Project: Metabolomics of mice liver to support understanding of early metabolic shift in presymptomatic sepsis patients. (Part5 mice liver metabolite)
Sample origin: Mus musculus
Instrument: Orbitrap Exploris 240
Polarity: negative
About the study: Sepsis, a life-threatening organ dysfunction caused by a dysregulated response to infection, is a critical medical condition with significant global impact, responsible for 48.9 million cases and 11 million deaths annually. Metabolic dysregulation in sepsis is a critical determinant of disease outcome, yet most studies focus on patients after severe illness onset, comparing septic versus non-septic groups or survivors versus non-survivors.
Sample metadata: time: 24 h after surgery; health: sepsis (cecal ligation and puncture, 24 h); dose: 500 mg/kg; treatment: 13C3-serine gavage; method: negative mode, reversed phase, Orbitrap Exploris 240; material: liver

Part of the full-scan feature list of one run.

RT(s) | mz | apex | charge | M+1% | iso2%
251 | 89.941 | 9.7e4 | - | - | -
251 | 489.199 | 9.7e4 | 1 | 17 | -
251 | 363.107 | 9.6e4 | - | - | -
251 | 248.023 | 7.9e4 | - | - | -
251 | 315.167 | 7.9e4 | - | - | -
251 | 130.087 | 7.5e4 | - | - | -
251 | 507.037 | 7.5e4 | - | - | -
251 | 87.925 | 7.3e4 | - | - | -
251 | 257.957 | 7.1e4 | - | - | -
251 | 344.006 | 7.0e4 | - | - | -
251 | 508.184 | 6.1e4 | - | - | -
251 | 314.114 | 6.1e4 | - | - | -
251 | 274.023 | 6.0e4 | - | - | -
251 | 213.010 | 5.9e4 | - | - | -
251 | 229.025 | 5.7e4 | - | - | -
251 | 481.165 | 5.6e4 | - | - | -
251 | 571.132 | 5.6e4 | - | - | -
251 | 146.935 | 5.2e4 | - | - | -
251 | 842.271 | 5.2e4 | - | - | -
251 | 401.198 | 5.0e4 | - | - | -
252 | 220.991 | 3.0e5 | - | - | -
252 | 421.948 | 9.5e4 | - | - | -
252 | 373.076 | 8.7e4 | - | - | -
252 | 387.943 | 8.5e4 | 1 | 28 | -
252 | 519.038 | 7.9e4 | 1 | 45 | -
252 | 317.021 | 7.7e4 | 1 | 28 | -
252 | 219.983 | 7.6e4 | - | - | -
252 | 288.995 | 6.6e4 | - | - | -
252 | 203.082 | 6.1e4 | - | - | -
252 | 722.212 | 5.1e4 | - | - | -
252 | 256.031 | 5.0e4 | - | - | -
252 | 264.981 | 3.5e5 | - | - | -
252 | 102.949 | 3.1e5 | - | - | -
252 | 428.086 | 3.1e5 | - | - | -
252 | 219.081 | 1.6e5 | - | - | -
252 | 403.087 | 9.3e4 | 1 | 26 | -
252 | 317.998 | 8.7e4 | - | - | -
252 | 392.945 | 7.6e4 | - | - | -
252 | 419.082 | 5.5e4 | - | - | -
253 | 143.935 | 1.8e5 | - | - | -
